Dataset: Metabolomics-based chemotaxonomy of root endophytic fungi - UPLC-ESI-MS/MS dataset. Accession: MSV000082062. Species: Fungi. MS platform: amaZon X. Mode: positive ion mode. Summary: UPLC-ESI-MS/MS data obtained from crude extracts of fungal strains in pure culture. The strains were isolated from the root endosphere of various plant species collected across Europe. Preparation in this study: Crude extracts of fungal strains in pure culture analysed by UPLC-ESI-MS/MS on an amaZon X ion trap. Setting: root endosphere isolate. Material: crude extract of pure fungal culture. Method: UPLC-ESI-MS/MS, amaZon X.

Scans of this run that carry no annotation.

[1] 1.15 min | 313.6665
109.124:23 123.053:9 151.084:11 215.141:21 239.061:18 257.209:13 276.210:15 295.016:9 296.307:100 310.030:12

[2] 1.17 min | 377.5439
129.068:12 157.015:28 159.107:36 171.083:23 185.107:14 197.182:22 212.053:15 251.135:100 253.200:17 293.180:12

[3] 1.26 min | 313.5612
151.020:7 157.959:5 165.022:7 165.214:7 238.147:5 239.209:11 269.147:9 278.897:11 294.256:6 296.365:100

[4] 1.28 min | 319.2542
230.986:25 231.998:13 248.967:6 275.082:6 280.944:8 283.125:84 284.114:32 290.096:10 301.070:100 302.051:8

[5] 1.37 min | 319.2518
231.053:19 249.043:16 255.166:8 256.978:8 265.095:8 266.997:11 283.072:61 284.019:16 287.053:10 301.102:100

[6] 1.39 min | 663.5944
218.069:17 336.130:17 495.216:29 496.264:20 549.194:22 551.220:70 551.578:14 552.191:36 607.301:100 608.340:23

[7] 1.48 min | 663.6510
336.075:15 495.211:20 496.227:15 497.290:9 549.203:9 551.309:93 552.224:41 607.336:100 608.304:28 609.377:12

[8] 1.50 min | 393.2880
251.158:46 267.101:24 268.124:78 269.117:72 332.992:23 335.164:57 374.336:23 376.260:100 377.260:55 387.024:22

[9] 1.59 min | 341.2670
114.147:50 126.931:43 137.038:38 185.085:58 265.131:67 267.209:100 285.085:59 299.178:36 322.109:70 329.210:80

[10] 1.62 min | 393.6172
211.094:20 251.067:41 268.136:100 269.113:20 307.247:28 311.125:21 335.327:32 375.287:29 376.299:47 377.293:45

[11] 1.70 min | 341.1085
137.120:90 139.090:34 228.022:45 240.996:33 265.162:100 266.209:34 266.960:72 282.120:48 297.022:51 322.245:96

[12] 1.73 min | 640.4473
196.071:79 310.097:69 427.227:60 476.959:46 541.147:54 563.649:72 569.178:60 576.912:100 618.397:37 620.622:44

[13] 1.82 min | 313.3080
108.959:14 145.022:12 150.965:11 200.116:10 215.147:13 255.867:10 267.086:12 293.835:16 295.176:20 296.304:100

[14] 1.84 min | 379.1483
159.058:58 197.154:59 199.053:60 251.118:71 251.745:58 253.059:100 254.108:98 255.130:59 293.239:60 297.149:67

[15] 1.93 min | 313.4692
103.045:17 109.040:21 124.115:16 136.990:19 151.145:38 203.084:38 244.147:15 295.016:29 295.250:17 296.253:100

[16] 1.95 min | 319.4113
164.980:14 186.986:14 217.128:23 230.942:28 265.959:13 266.988:14 283.057:84 284.097:29 301.116:100 302.149:21

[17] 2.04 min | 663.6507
449.229:16 496.178:22 549.196:14 551.281:74 552.334:26 600.074:10 607.321:100 608.313:23 618.024:9 635.881:11

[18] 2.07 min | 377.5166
157.115:21 171.052:27 194.957:16 197.074:28 221.971:12 250.028:13 251.114:100 253.129:29 293.304:13 359.921:16

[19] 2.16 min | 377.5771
157.100:19 159.096:30 171.066:16 205.145:32 251.089:100 251.237:20 252.103:36 275.053:16 293.271:17 374.733:19

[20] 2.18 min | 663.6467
304.901:9 495.195:32 496.218:25 549.178:18 551.270:79 552.268:40 590.240:8 607.277:100 608.213:20 608.456:10

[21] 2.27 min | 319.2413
155.897:12 212.991:14 231.009:34 254.930:15 266.922:22 283.070:81 283.279:22 283.958:25 300.173:19 301.138:100

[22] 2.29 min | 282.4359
123.078:25 135.071:53 163.108:45 170.156:33 177.007:43 195.224:36 247.245:100 263.214:64 265.170:94 267.022:28

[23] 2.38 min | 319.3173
151.178:11 231.003:46 232.035:13 248.998:10 267.046:13 268.053:10 283.095:84 284.176:19 301.076:100 302.085:18

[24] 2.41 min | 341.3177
125.038:51 135.178:32 179.115:27 248.272:33 265.209:62 282.135:100 313.991:47 321.990:35 325.022:38 336.053:48

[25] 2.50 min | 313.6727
109.086:30 151.085:23 239.095:48 250.054:12 257.175:19 276.991:12 277.216:11 285.116:11 291.934:16 296.260:100

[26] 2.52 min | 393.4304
147.178:33 217.116:38 249.210:42 251.119:30 267.115:69 268.163:100 269.072:64 291.149:35 293.270:52 376.311:79

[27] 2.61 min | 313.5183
109.106:65 171.116:62 172.147:34 214.022:52 224.053:44 225.897:30 228.264:29 267.238:48 296.325:100 297.309:74

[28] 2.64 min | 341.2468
139.053:68 203.073:59 242.272:62 255.053:55 277.179:100 282.290:85 297.320:77 306.121:63 323.167:86 324.278:59

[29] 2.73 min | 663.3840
334.111:16 334.976:17 495.234:49 496.146:32 551.251:100 552.305:33 600.158:22 607.300:90 608.296:40 618.172:14

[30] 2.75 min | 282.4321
111.101:27 125.054:12 163.141:26 169.129:36 191.117:21 245.157:11 247.215:100 263.128:42 264.242:27 265.168:44
